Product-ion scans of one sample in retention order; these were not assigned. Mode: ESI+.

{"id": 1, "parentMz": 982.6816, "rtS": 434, "m_z": [213.1967,255.1712,256.1704,270.2173,340.2597,341.2627,346.2594,368.2535,369.2570,439.3265,459.3389,467.3225,468.3272,469.3271,516.3641,524.3433,525.3469,526.3501,637.4281,638.4312,736.5360], "int": [0.09,0.20,0.04,0.11,0.31,0.07,0.18,0.96,0.22,0.05,0.07,1.00,0.25,0.04,0.07,0.76,0.25,0.05,0.21,0.08,0.05]}

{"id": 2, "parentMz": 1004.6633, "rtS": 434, "m_z": [467.3214,479.3468,758.5153,759.5179,760.5239,944.6479,945.6472,1002.6517,1004.6638], "int": [0.01,0.01,0.06,0.04,0.01,0.02,0.01,0.01,1.00]}

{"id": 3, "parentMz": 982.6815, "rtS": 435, "m_z": [185.1324,213.1968,255.1679,270.2162,286.2356,328.2399,340.2596,341.2578,346.2571,347.2630,368.2536,369.2586,439.3272,459.3424,467.3217,468.3267,469.3277,516.3593,524.3431,525.3461,637.4276,638.4276,736.5394], "int": [0.05,0.06,0.16,0.19,0.05,0.04,0.28,0.07,0.21,0.05,1.00,0.21,0.04,0.06,0.80,0.23,0.06,0.07,0.70,0.15,0.16,0.05,0.04]}

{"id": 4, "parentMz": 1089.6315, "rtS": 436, "m_z": [331.1865,429.2246,541.2806,589.3325,601.3456,611.3536,641.3655,643.3785,655.3727,666.6377,667.3859,713.4391,715.4476,739.4357,769.4514,771.4371,773.4417,793.4842,807.4624,897.5324,929.5264,931.5432,932.5316,1044.5962,1055.6233,1056.6219,1087.6241,1089.6332], "int": [0.29,0.21,0.18,0.24,0.24,0.19,0.16,0.22,0.17,0.38,0.20,0.18,0.22,0.17,0.20,0.20,0.27,0.16,0.17,0.16,0.17,0.41,0.19,0.19,0.35,0.18,0.43,1.00]}

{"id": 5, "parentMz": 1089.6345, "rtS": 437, "m_z": [389.2297,571.3263,573.3467,589.3334,601.3326,603.3480,615.3469,643.3737,666.6433,667.3857,681.3966,715.4396,737.4249,755.4324,773.4495,811.4559,825.4662,827.4880,828.5004,897.5357,929.5270,931.5370,932.5486,933.5565,1043.6083,1055.6346,1087.6245,1089.6360], "int": [0.20,0.21,0.22,0.35,0.23,0.28,0.19,0.19,0.34,0.22,0.21,0.18,0.22,0.18,0.21,0.19,0.20,0.18,0.19,0.21,0.20,0.53,0.26,0.20,0.22,0.24,0.33,1.00]}

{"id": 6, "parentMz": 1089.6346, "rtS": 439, "m_z": [331.1862,347.1797,405.2279,429.2254,589.3284,601.3303,613.3361,627.3470,629.3587,666.6383,667.3832,715.4254,753.4233,755.4269,773.4433,774.4451,785.4412,885.4985,897.5261,929.5241,931.5358,932.5375,1043.6035,1044.5874,1055.6343,1056.6312,1087.6130,1089.6355], "int": [0.17,0.18,0.23,0.17,0.25,0.25,0.44,0.17,0.17,0.43,0.23,0.21,0.19,0.22,0.27,0.21,0.16,0.21,0.27,0.16,0.49,0.24,0.18,0.17,0.22,0.20,0.22,1.00]}

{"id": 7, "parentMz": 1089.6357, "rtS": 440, "m_z": [331.1902,347.1770,365.1935,405.2254,429.2195,529.3053,571.3204,585.3419,589.3289,666.6416,667.6401,685.3877,695.4093,697.4163,701.3788,713.4209,737.4117,773.4486,897.5283,898.5320,913.5355,931.5513,932.5548,1043.6035,1055.6277,1056.6272,1087.6235,1089.6339], "int": [0.32,0.17,0.17,0.23,0.20,0.18,0.17,0.19,0.20,0.34,0.20,0.18,0.17,0.20,0.20,0.17,0.20,0.23,0.24,0.21,0.17,0.27,0.17,0.17,0.26,0.21,0.29,1.00]}

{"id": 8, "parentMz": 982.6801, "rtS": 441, "m_z": [213.1966,255.1707,270.1787,270.2172,340.2590,341.2610,346.2579,368.2540,369.2565,459.3393,467.3223,468.3245,516.3643,524.3438,525.3482,637.4293,638.4281,736.5294], "int": [0.10,0.27,0.04,0.18,0.32,0.05,0.12,1.00,0.27,0.09,0.77,0.21,0.10,0.56,0.19,0.09,0.05,0.07]}

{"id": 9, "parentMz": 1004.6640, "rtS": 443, "m_z": [109.1059,133.1041,139.1106,151.1123,177.1260,195.1010,229.1433,267.1823,275.1994,285.1326,287.1351,340.2455,369.2548,376.2769,477.3444,487.2906,538.3351,571.3717,576.3388,579.3792,599.3478,742.4709,758.5092,759.5150,944.6299,945.6371,945.6915,1004.6631], "int": [0.02,0.01,0.02,0.02,0.01,0.01,0.02,0.01,0.01,0.01,0.01,0.01,0.01,0.01,0.01,0.01,0.01,0.01,0.01,0.01,0.01,0.01,0.07,0.04,0.02,0.01,0.01,1.00]}

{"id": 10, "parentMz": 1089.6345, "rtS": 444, "m_z": [331.1888,443.2369,601.3339,613.3320,627.3550,641.3674,643.3766,653.3704,666.6418,667.3772,669.3939,713.4156,737.4283,739.4305,753.4312,771.4423,773.4437,787.4633,813.4753,897.5333,931.5372,932.5440,971.5742,1043.6002,1044.5892,1055.6270,1056.6317,1089.6373], "int": [0.11,0.10,0.11,0.12,0.16,0.12,0.11,0.12,0.12,0.11,0.10,0.11,0.13,0.12,0.15,0.13,0.13,0.11,0.19,0.16,0.34,0.17,0.18,0.18,0.13,0.22,0.13,1.00]}

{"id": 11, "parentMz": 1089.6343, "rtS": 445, "m_z": [333.2018,461.2473,477.2457,571.3242,587.3483,627.3497,629.3666,641.3600,643.3800,655.3823,666.6328,667.3845,667.6449,697.4158,713.4184,737.4265,739.4336,741.4538,769.4426,897.5486,931.5377,932.5492,933.5620,1043.5959,1055.6323,1056.6335,1057.6464,1089.6335], "int": [0.14,0.15,0.14,0.13,0.15,0.14,0.14,0.14,0.14,0.13,0.29,0.15,0.15,0.13,0.16,0.15,0.14,0.13,0.14,0.19,0.23,0.14,0.19,0.13,0.29,0.19,0.13,1.00]}

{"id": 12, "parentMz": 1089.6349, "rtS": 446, "m_z": [347.1845,477.2343,517.2791,543.3026,571.3300,587.3432,601.3342,603.3492,613.3655,615.3502,629.3581,641.3713,666.6409,667.6381,715.4385,725.4352,737.4131,739.4303,753.4600,897.5330,899.5346,933.5556,934.5624,987.6039,1055.6282,1056.6332,1057.6382,1089.6334], "int": [0.30,0.19,0.19,0.20,0.19,0.26,0.21,0.21,0.21,0.24,0.28,0.26,0.53,0.28,0.21,0.20,0.19,0.19,0.20,0.19,0.24,0.36,0.19,0.22,0.29,0.19,0.34,1.00]}

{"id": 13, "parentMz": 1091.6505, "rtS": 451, "m_z": [555.3334,589.3329,601.3369,603.3437,613.3307,615.3523,625.3698,627.3517,629.3658,641.3707,666.6345,713.4182,739.4387,741.4556,773.4460,897.5417,899.5522,931.5405,932.5432,933.5595,934.5590,935.5645,1045.6118,1046.6091,1057.6506,1058.6451,1089.6361,1091.6531], "int": [0.11,0.13,0.11,0.15,0.14,0.13,0.11,0.17,0.16,0.12,0.16,0.13,0.13,0.12,0.17,0.14,0.11,0.20,0.12,0.43,0.26,0.13,0.23,0.11,0.16,0.13,0.49,1.00]}

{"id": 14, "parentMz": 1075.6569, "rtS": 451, "m_z": [331.1950,351.2106,429.2324,531.2931,571.3536,573.3286,587.3596,589.3264,601.3447,615.3573,627.3551,657.3591,699.4122,701.3841,741.4557,755.4342,757.4406,785.4846,895.5301,913.5616,915.5415,917.5580,918.5651,971.6121,1027.5947,1029.6243,1073.6344,1075.6542], "int": [0.16,0.17,0.14,0.16,0.16,0.14,0.14,0.14,0.23,0.17,0.16,0.16,0.18,0.15,0.15,0.17,0.16,0.14,0.13,0.14,0.24,0.37,0.21,0.14,0.18,0.15,0.45,1.00]}

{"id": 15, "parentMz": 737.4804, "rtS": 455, "m_z": [139.0381,207.0983,211.0575,223.1296,253.1061,263.1255,279.1163,319.2244,322.1362,335.1467,349.1618,389.2338,405.2232,405.2559,406.2318,407.2413,421.2578,423.2328,435.2318,447.2360,461.2502,519.2552,559.3574,573.3389,577.3714,578.3807,607.3427,737.4818], "int": [0.35,0.43,0.45,0.48,0.48,0.65,0.41,0.29,0.32,0.65,0.45,0.34,0.32,0.46,0.31,0.67,0.36,0.88,0.53,0.43,0.48,0.43,0.30,0.55,0.95,0.31,0.43,1.00]}

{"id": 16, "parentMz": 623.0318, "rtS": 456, "m_z": [287.9480,289.9423,291.9402,331.9530,351.9608,353.9550,393.9702,395.9665,413.9771,415.9695,455.9882,457.9836,475.9946,477.9895,478.9865,540.0064,541.0092,558.0166,623.0327], "int": [0.05,0.07,0.04,0.11,0.09,0.05,0.23,0.04,0.12,0.12,0.19,0.07,0.23,0.36,0.06,1.00,0.11,0.35,0.94]}

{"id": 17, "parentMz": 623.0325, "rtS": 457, "m_z": [269.9368,289.9431,291.9382,311.9459,329.9555,331.9540,333.9474,351.9597,353.9536,373.9626,393.9687,395.9669,413.9755,415.9710,455.9875,457.9841,475.9920,477.9892,478.9891,540.0060,541.0081,558.0165,623.0321], "int": [0.04,0.09,0.07,0.04,0.05,0.10,0.06,0.10,0.05,0.05,0.22,0.05,0.14,0.14,0.22,0.09,0.22,0.37,0.05,1.00,0.11,0.29,0.89]}

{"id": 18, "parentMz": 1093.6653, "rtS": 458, "m_z": [207.1006,237.1141,333.2062,349.1946,389.2318,431.2408,559.3203,603.3447,615.3477,629.3627,641.3656,645.3587,657.3697,697.4494,739.4476,845.4684,931.5710,933.5602,934.5685,947.5682,1005.5766,1006.5803,1059.6743,1060.6649,1089.6326,1090.6357,1091.6549,1093.6680], "int": [0.06,0.06,0.08,0.06,0.06,0.08,0.06,0.07,0.07,0.07,0.09,0.07,0.07,0.06,0.07,0.07,0.06,0.15,0.06,0.06,0.12,0.07,0.07,0.07,0.07,0.06,0.29,1.00]}

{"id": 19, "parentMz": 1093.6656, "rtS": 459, "m_z": [207.0974,333.2024,389.2278,405.2227,477.2450,503.2555,585.3402,587.3508,589.3314,590.3448,601.3502,603.3583,615.3530,715.4343,739.4350,753.4540,769.4515,787.4659,899.5449,931.5684,933.5516,934.5601,947.5671,1005.5759,1059.6638,1060.6678,1091.6552,1093.6669], "int": [0.05,0.06,0.06,0.05,0.05,0.05,0.05,0.05,0.06,0.05,0.05,0.06,0.05,0.08,0.05,0.06,0.05,0.05,0.07,0.06,0.17,0.13,0.06,0.10,0.09,0.05,0.16,1.00]}

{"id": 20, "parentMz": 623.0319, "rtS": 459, "m_z": [269.9362,287.9490,289.9430,291.9379,309.9498,329.9586,331.9538,351.9591,373.9648,393.9700,413.9772,415.9741,455.9888,457.9818,475.9948,477.9861,478.9856,540.0048,541.0098,558.0169,623.0321], "int": [0.04,0.04,0.06,0.04,0.04,0.04,0.12,0.10,0.06,0.21,0.13,0.12,0.19,0.07,0.24,0.44,0.05,0.95,0.11,0.35,1.00]}

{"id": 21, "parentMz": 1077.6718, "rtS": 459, "m_z": [109.1029,207.0964,253.0640,259.1695,389.2217,391.2032,419.2153,461.2510,489.2507,589.3559,615.3482,619.3538,645.3553,657.3997,713.4231,727.4583,745.4445,753.4600,811.4611,813.4845,915.5776,917.5598,918.5786,989.5717,1073.6385,1074.6478,1075.6527,1077.6691], "int": [0.10,0.12,0.11,0.17,0.10,0.11,0.11,0.11,0.10,0.17,0.11,0.12,0.10,0.10,0.10,0.10,0.12,0.15,0.13,0.10,0.14,0.18,0.14,0.11,0.15,0.18,0.47,1.00]}

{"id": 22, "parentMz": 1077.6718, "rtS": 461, "m_z": [333.2067,389.2256,555.3276,587.3505,589.3340,601.3380,603.3486,615.3574,643.3827,645.3537,739.4353,741.4543,755.4568,757.4638,771.4627,883.5527,899.5418,915.5672,917.5627,918.5599,931.5769,987.5673,989.5886,990.5817,1073.6406,1074.6527,1075.6558,1077.6711], "int": [0.06,0.05,0.05,0.09,0.09,0.06,0.08,0.06,0.05,0.06,0.06,0.05,0.05,0.06,0.09,0.06,0.06,0.09,0.19,0.12,0.06,0.06,0.10,0.08,0.10,0.08,0.42,1.00]}

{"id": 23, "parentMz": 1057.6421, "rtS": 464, "m_z": [319.1493,331.1849,487.2656,589.3265,599.3529,627.3755,629.3648,643.3820,653.3634,669.3961,681.4277,699.4630,737.4531,739.4287,741.4331,753.4354,755.4509,791.4959,863.5368,879.5433,897.5634,899.5358,901.5580,969.5649,970.5626,1025.6472,1055.6317,1057.6467], "int": [0.31,0.29,0.30,0.27,0.34,0.33,0.39,0.47,0.27,0.26,0.32,0.27,0.30,0.31,0.36,0.40,0.31,0.26,0.30,0.26,0.29,0.32,0.34,0.34,0.32,0.29,0.31,1.00]}

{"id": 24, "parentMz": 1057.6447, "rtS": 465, "m_z": [331.1878,333.2125,335.2191,443.2400,445.2502,529.3063,557.3259,571.3420,605.3561,625.3649,629.3580,630.3695,667.3949,669.3960,729.4532,739.4786,741.4264,753.4468,755.4960,811.4824,865.5602,897.5380,899.5529,969.5532,971.5786,1025.6611,1055.6259,1057.6449], "int": [0.31,0.34,0.31,0.41,0.35,0.35,0.32,0.42,0.35,0.34,0.34,0.45,0.33,0.48,0.33,0.37,0.35,0.43,0.34,0.36,0.32,0.56,0.40,0.34,0.31,0.35,0.86,1.00]}

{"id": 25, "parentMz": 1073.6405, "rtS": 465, "m_z": [263.1238,319.1531,405.2282,447.2046,461.2587,463.2896,485.2489,547.2822,561.3398,569.3370,589.3469,591.3542,615.3533,627.3474,629.3607,629.3940,631.3710,641.3688,645.3552,715.4564,725.4216,741.4439,753.4327,767.4678,801.4763,917.5434,1039.6493,1073.6434], "int": [0.29,0.31,0.28,0.27,0.29,0.32,0.29,0.27,0.31,0.27,0.38,0.26,0.26,0.27,0.40,0.33,0.30,0.27,0.28,0.28,0.39,0.28,0.27,0.38,0.33,0.27,0.37,1.00]}

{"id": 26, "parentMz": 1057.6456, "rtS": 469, "m_z": [557.3380,589.3329,629.3650,630.3677,641.3631,643.3795,653.3703,655.3742,669.3705,683.4381,697.4280,723.4344,741.4535,742.4524,777.4879,793.4487,795.5037,811.4659,853.5057,865.5430,899.5514,900.5461,901.5677,969.5577,971.5748,1011.6157,1025.6580,1057.6476], "int": [0.19,0.34,0.50,0.20,0.31,0.29,0.40,0.22,0.19,0.19,0.19,0.36,0.61,0.32,0.28,0.22,0.35,0.50,0.21,0.27,0.59,0.29,0.27,0.30,0.22,0.29,0.19,1.00]}

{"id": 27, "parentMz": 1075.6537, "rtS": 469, "m_z": [181.0442,349.1995,429.2226,461.2540,475.2699,559.2914,575.3110,583.3492,587.3501,589.3320,599.3468,611.3461,613.3666,629.3574,645.3687,669.3941,713.3896,741.4709,757.4327,757.4810,771.4544,783.4621,915.5220,915.5667,916.5583,987.5712,1073.6318,1075.6552], "int": [0.28,0.22,0.25,0.22,0.21,0.20,0.23,0.22,0.23,0.27,0.20,0.27,0.23,0.21,0.23,0.20,0.26,0.21,0.21,0.21,0.22,0.31,0.22,0.25,0.20,0.21,0.64,1.00]}

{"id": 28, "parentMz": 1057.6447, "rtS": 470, "m_z": [405.2257,429.2266,573.3342,589.3336,601.3312,611.3543,629.3648,641.3635,643.3782,653.3693,711.4144,723.4462,741.4513,742.4558,753.4559,755.4705,795.4978,811.4665,812.4714,853.5049,865.5377,899.5472,900.5511,901.5622,971.5707,1011.6062,1023.6432,1057.6505], "int": [0.36,0.31,0.31,0.59,0.32,0.24,0.43,0.24,0.24,0.41,0.23,0.44,0.66,0.36,0.30,0.23,0.34,0.29,0.26,0.41,0.24,0.50,0.30,0.33,0.26,0.25,0.25,1.00]}

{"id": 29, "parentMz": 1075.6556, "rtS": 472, "m_z": [221.1185,277.1396,333.1974,389.2264,403.2450,405.2262,417.2206,445.2425,461.2461,477.2544,487.2669,491.2564,573.3380,587.3533,589.3487,601.3353,615.3424,627.3770,641.3704,699.4321,739.4384,741.4578,767.4880,917.5749,987.5576,1043.6753,1073.6381,1075.6556], "int": [0.36,0.24,0.28,0.26,0.34,0.40,0.25,0.29,0.28,0.32,0.26,0.30,0.31,0.24,0.28,0.24,0.28,0.34,0.27,0.27,0.30,0.24,0.29,0.42,0.30,0.27,0.32,1.00]}

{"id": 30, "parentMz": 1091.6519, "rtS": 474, "m_z": [333.2021,389.2295,417.2241,577.3323,587.3330,589.3351,599.3579,601.3315,603.3455,613.3381,615.3544,617.3329,627.3555,629.3594,641.3666,643.3780,666.6397,727.4213,743.4706,761.4468,773.4484,801.4708,901.5632,933.5601,934.5654,1003.5656,1089.6439,1091.6531], "int": [0.16,0.16,0.16,0.17,0.15,0.21,0.16,0.34,0.19,0.19,0.15,0.16,0.20,0.23,0.15,0.15,0.17,0.17,0.19,0.14,0.19,0.17,0.14,0.38,0.16,0.17,0.14,1.00]}

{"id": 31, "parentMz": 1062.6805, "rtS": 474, "m_z": [333.2042,335.2209,461.2517,557.3423,629.3672,683.4512,739.4829,741.4551,742.4547,753.4842,755.4709,756.4734,771.4472,867.5547,868.5604,881.5823,899.5876,900.5792,901.5690,902.5598,903.5673,915.5871,940.5828,1028.6696,1058.6578,1059.6571,1060.6780,1062.6768], "int": [0.12,0.22,0.15,0.24,0.19,0.16,0.14,0.29,0.15,0.16,0.24,0.12,0.14,0.29,0.17,0.12,0.17,0.14,0.49,0.27,0.13,0.22,0.12,0.14,0.22,0.43,0.29,1.00]}

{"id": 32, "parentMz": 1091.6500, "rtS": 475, "m_z": [405.2217,503.2575,577.3314,587.3531,589.3477,599.3470,601.3529,603.3546,613.3450,615.3451,629.3671,641.3629,643.3785,655.3807,666.6414,671.3856,683.3833,713.4153,729.4543,741.4464,743.4714,773.4462,801.4734,901.5637,921.5551,933.5599,961.5928,1091.6571], "int": [0.13,0.13,0.14,0.14,0.23,0.13,0.15,0.17,0.15,0.17,0.13,0.12,0.13,0.13,0.18,0.12,0.13,0.16,0.14,0.13,0.19,0.13,0.17,0.16,0.15,0.21,0.17,1.00]}

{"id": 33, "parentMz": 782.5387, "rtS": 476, "m_z": [133.0633,184.0359,184.0747,185.0417,185.0800,199.1487,201.0366,202.0414,203.0520,207.0658,227.1262,295.1201,312.1199,313.1247,320.2554,330.1584,390.2948,391.3009,404.3174,405.3121,554.3223,582.3690,583.3721,584.3671,612.3658,613.3881,764.5341,782.5388], "int": [0.05,0.05,1.00,0.12,0.05,0.04,0.29,0.09,0.23,0.05,0.06,0.06,0.10,0.08,0.15,0.06,0.26,0.09,0.10,0.05,0.09,0.07,0.10,0.04,0.08,0.04,0.06,0.26]}

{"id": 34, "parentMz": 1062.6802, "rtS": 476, "m_z": [247.1298,335.2126,515.2977,557.3483,559.3218,589.3350,601.3685,617.3663,629.3681,643.3740,739.4939,741.4576,742.4587,755.4746,813.4755,867.5759,901.5736,902.5750,971.5694,972.5901,973.5817,976.6256,1025.6522,1026.6672,1058.6637,1059.6637,1060.6670,1062.6881], "int": [0.21,0.25,0.26,0.21,0.21,0.24,0.24,0.26,0.27,0.28,0.21,0.30,0.21,0.30,0.28,0.34,0.46,0.30,0.31,0.22,0.41,0.21,0.22,0.29,0.26,0.94,0.93,1.00]}

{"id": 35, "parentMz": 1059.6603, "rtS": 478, "m_z": [389.2295,405.2240,557.3412,589.3311,613.3693,629.3674,643.3818,655.3819,667.3727,699.4493,743.4655,755.4694,795.5021,797.5180,813.4796,867.5599,868.5549,901.5659,902.5673,955.6163,971.5728,972.5765,973.5897,1013.6153,1025.6550,1026.6633,1057.6448,1059.6617], "int": [0.12,0.13,0.12,0.17,0.11,0.22,0.18,0.13,0.11,0.11,0.11,0.14,0.12,0.16,0.16,0.16,0.11,0.43,0.19,0.11,0.29,0.15,0.11,0.17,0.20,0.14,0.20,1.00]}

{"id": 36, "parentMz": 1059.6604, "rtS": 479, "m_z": [389.2282,405.2230,589.3377,601.3386,613.3665,629.3637,641.3743,643.3775,653.3695,655.3859,667.3854,713.4185,741.4509,743.4679,753.4293,755.4676,813.4747,814.4846,867.5385,883.5554,901.5645,902.5679,971.5672,972.5750,1013.6184,1025.6456,1057.6433,1059.6595], "int": [0.14,0.17,0.28,0.13,0.16,0.26,0.12,0.18,0.13,0.13,0.16,0.16,0.20,0.21,0.13,0.18,0.30,0.15,0.16,0.12,0.43,0.24,0.36,0.19,0.16,0.20,0.12,1.00]}

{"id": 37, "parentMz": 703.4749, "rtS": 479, "m_z": [209.1153,211.0575,223.1323,247.1320,303.1559,311.1488,317.2074,335.2182,362.1660,373.2338,375.1755,391.2473,433.2566,445.2530,446.2574,463.2637,464.2710,475.2637,486.2934,502.3593,503.2997,515.2936,527.2976,528.2994,597.3768,598.3749,615.3852,616.3898], "int": [0.26,0.23,0.45,0.44,0.36,0.16,0.25,0.53,0.26,0.16,0.17,0.38,0.17,0.21,0.19,0.62,0.16,0.37,0.21,0.17,0.15,0.15,0.47,0.20,0.45,0.22,1.00,0.40]}

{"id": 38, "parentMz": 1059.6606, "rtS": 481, "m_z": [331.1863,333.2024,405.2224,557.3409,573.3354,589.3354,601.3348,603.3481,613.3383,629.3669,643.3792,653.3706,715.4387,723.4440,741.4552,742.4611,743.4678,813.4760,814.4797,867.5559,883.5456,901.5695,902.5743,971.5765,1013.6174,1014.6272,1025.6547,1059.6624], "int": [0.14,0.15,0.16,0.14,0.15,0.33,0.16,0.16,0.18,0.15,0.14,0.17,0.17,0.14,0.25,0.15,0.23,0.29,0.14,0.16,0.14,0.50,0.23,0.28,0.25,0.18,0.20,1.00]}

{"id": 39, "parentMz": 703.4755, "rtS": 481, "m_z": [207.0999,209.1161,211.0580,223.1286,225.0730,263.1274,267.1209,311.1458,317.2091,323.1469,335.2191,362.1703,391.2463,445.2673,446.2603,447.2722,463.2660,464.2664,475.2612,487.2656,488.2691,502.3578,527.2939,557.3463,575.3461,597.3759,615.3873,616.3846], "int": [0.32,0.21,0.33,0.39,0.28,0.43,0.32,0.23,0.26,0.23,0.32,0.21,0.30,0.23,0.37,0.22,0.94,0.28,0.38,1.00,0.46,0.36,0.48,0.31,0.52,0.54,0.88,0.24]}

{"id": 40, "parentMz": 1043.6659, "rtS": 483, "m_z": [319.1494,331.1876,405.2291,545.3151,573.3446,601.3365,629.3599,683.3899,683.4537,685.4568,701.4566,725.4495,733.4474,739.4464,742.4559,755.4648,771.4395,867.5375,881.5615,885.5609,886.5771,897.5665,955.5705,997.6205,997.6616,998.6212,1041.6409,1043.6606], "int": [0.17,0.16,0.19,0.15,0.22,0.20,0.24,0.16,0.17,0.20,0.17,0.22,0.16,0.16,0.15,0.17,0.15,0.29,0.15,0.29,0.25,0.15,0.25,0.15,0.16,0.15,0.27,1.00]}

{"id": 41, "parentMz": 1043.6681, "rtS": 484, "m_z": [221.1141,319.1503,335.2222,349.2021,561.3333,589.3347,613.3745,653.3931,667.3933,681.4084,701.4595,727.4344,739.4524,740.4622,741.4601,755.4509,811.4969,867.5649,881.5590,883.5753,885.5727,955.5817,956.5717,957.5664,997.6245,1009.6478,1041.6483,1043.6633], "int": [0.21,0.20,0.24,0.21,0.24,0.29,0.20,0.21,0.29,0.21,0.30,0.24,0.26,0.21,0.22,0.21,0.21,0.23,0.24,0.26,0.41,0.24,0.21,0.28,0.28,0.22,0.34,1.00]}

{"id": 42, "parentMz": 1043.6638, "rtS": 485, "m_z": [195.0647,237.1100,331.1870,335.2175,529.3138,545.3381,559.3669,587.3597,589.3462,613.3849,615.3636,627.3760,629.3674,633.3819,641.3983,669.3893,741.4613,753.4407,769.4818,771.4506,883.5438,885.5677,953.5568,955.5656,956.5760,957.5849,1041.6387,1043.6638], "int": [0.28,0.19,0.25,0.29,0.25,0.20,0.19,0.22,0.21,0.23,0.23,0.21,0.26,0.20,0.19,0.21,0.24,0.31,0.24,0.27,0.22,0.32,0.19,0.29,0.21,0.29,0.54,1.00]}

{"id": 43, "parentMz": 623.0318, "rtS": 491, "m_z": [125.9944,287.9471,289.9413,329.9584,331.9527,351.9604,353.9563,393.9702,413.9762,415.9734,455.9863,457.9859,475.9941,477.9903,478.9909,540.0068,541.0099,558.0157,559.0227,620.7095,623.0317], "int": [0.05,0.04,0.08,0.05,0.10,0.09,0.06,0.23,0.14,0.12,0.22,0.07,0.23,0.36,0.06,1.00,0.11,0.34,0.05,0.09,0.92]}

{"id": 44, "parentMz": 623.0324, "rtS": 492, "m_z": [269.9359,287.9470,289.9416,291.9397,329.9584,331.9525,351.9608,393.9702,395.9650,413.9746,415.9716,455.9867,457.9837,475.9924,477.9880,478.9849,540.0052,541.0103,558.0170,559.0173,620.7053,623.0322], "int": [0.05,0.05,0.06,0.04,0.05,0.12,0.10,0.21,0.04,0.19,0.13,0.18,0.07,0.22,0.43,0.04,1.00,0.10,0.31,0.05,0.11,0.90]}

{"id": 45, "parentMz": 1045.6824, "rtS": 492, "m_z": [333.2049,555.3304,587.3504,589.3336,599.3564,613.3618,629.3582,645.3525,699.4476,701.4650,715.4453,727.4609,757.4547,797.4860,811.4890,813.4656,867.5646,883.5613,885.5686,886.5744,887.5790,939.6105,957.5964,958.5889,959.6083,1042.6849,1043.6742,1045.6818], "int": [0.14,0.10,0.11,0.11,0.09,0.10,0.12,0.12,0.16,0.09,0.11,0.12,0.09,0.14,0.10,0.09,0.09,0.10,0.23,0.09,0.14,0.09,0.38,0.21,0.11,0.11,0.21,1.00]}

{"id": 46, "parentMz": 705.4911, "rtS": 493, "m_z": [207.0988,211.0572,223.1294,247.1320,263.1247,303.1551,319.2226,335.1462,335.2194,391.2459,423.2361,435.2359,445.2581,446.2610,463.2656,464.2696,475.2637,487.2663,488.2697,504.3762,557.3447,558.3442,575.3541,576.3593,577.3673,599.3939,617.4006,618.4043], "int": [0.18,0.11,0.10,0.07,0.21,0.10,0.08,0.08,0.14,0.12,0.10,0.07,0.10,0.09,0.56,0.14,0.18,1.00,0.30,0.07,0.29,0.07,0.53,0.20,0.09,0.11,0.62,0.24]}

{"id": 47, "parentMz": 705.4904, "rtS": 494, "m_z": [207.0988,223.1312,253.1034,263.1239,322.1392,335.1481,335.2194,391.2421,405.2267,423.2338,424.2386,435.2344,447.2657,463.2641,464.2674,475.2655,487.2665,488.2670,504.3724,557.3474,558.3503,559.3571,575.3526,576.3571,577.3664,617.3990,618.4021,705.4877], "int": [0.33,0.10,0.12,0.41,0.14,0.23,0.28,0.16,0.16,0.52,0.15,0.42,0.10,0.39,0.14,0.12,1.00,0.25,0.11,0.39,0.16,0.10,0.73,0.23,0.28,0.29,0.13,0.11]}

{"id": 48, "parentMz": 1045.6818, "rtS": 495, "m_z": [461.2474,557.3431,571.3612,587.3607,589.3361,603.3463,701.4586,715.4684,717.4551,733.4525,739.4653,741.4623,755.4684,756.4758,773.4823,797.4781,867.5573,883.5522,885.5642,886.5678,887.5781,901.5754,955.5738,957.5884,958.5982,959.6089,1043.6649,1045.6779], "int": [0.11,0.10,0.10,0.14,0.10,0.15,0.12,0.13,0.13,0.10,0.12,0.19,0.15,0.12,0.11,0.15,0.14,0.11,0.22,0.11,0.11,0.10,0.11,0.39,0.21,0.11,0.35,1.00]}

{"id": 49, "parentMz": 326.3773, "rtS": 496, "m_z": [171.1332,184.0930,186.0753,202.1164,205.1893,284.3314,285.3337,295.0978,306.3138,308.0508,324.3259,324.3594,326.3762], "int": [0.03,0.03,0.03,0.03,0.03,0.29,0.12,0.03,0.04,0.03,0.05,0.03,1.00]}

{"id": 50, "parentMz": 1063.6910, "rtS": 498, "m_z": [181.0460,333.2028,405.2248,461.2514,477.2426,561.3373,587.3582,589.3343,603.3560,615.3495,617.3645,627.3562,629.3665,699.4454,715.4421,727.4750,729.4616,730.4627,743.4619,801.4747,889.5682,890.5760,903.5803,904.5859,975.6096,1060.6663,1061.6829,1063.6959], "int": [0.06,0.08,0.09,0.06,0.06,0.06,0.07,0.08,0.07,0.06,0.07,0.07,0.07,0.06,0.09,0.07,0.08,0.06,0.07,0.06,0.12,0.07,0.14,0.10,0.09,0.06,0.21,1.00]}

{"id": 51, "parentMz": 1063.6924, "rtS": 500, "m_z": [405.2234,561.3381,587.3489,589.3342,603.3469,615.3510,629.3633,641.3644,683.4507,699.4475,715.4360,729.4574,739.4408,743.4737,773.4471,901.5916,903.5825,904.5900,917.6010,933.5583,934.5620,975.6010,976.6087,1029.6815,1059.6586,1060.6650,1061.6763,1063.6920], "int": [0.05,0.04,0.05,0.08,0.08,0.05,0.06,0.05,0.05,0.05,0.05,0.06,0.05,0.05,0.06,0.06,0.17,0.09,0.06,0.13,0.07,0.08,0.05,0.06,0.05,0.06,0.11,1.00]}

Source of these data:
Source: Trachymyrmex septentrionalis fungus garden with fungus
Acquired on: maXis
Material: fungus garden
Strain: JKS1884
Method: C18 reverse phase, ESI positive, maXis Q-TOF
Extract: dichloromethane-methanol 2:1
Title: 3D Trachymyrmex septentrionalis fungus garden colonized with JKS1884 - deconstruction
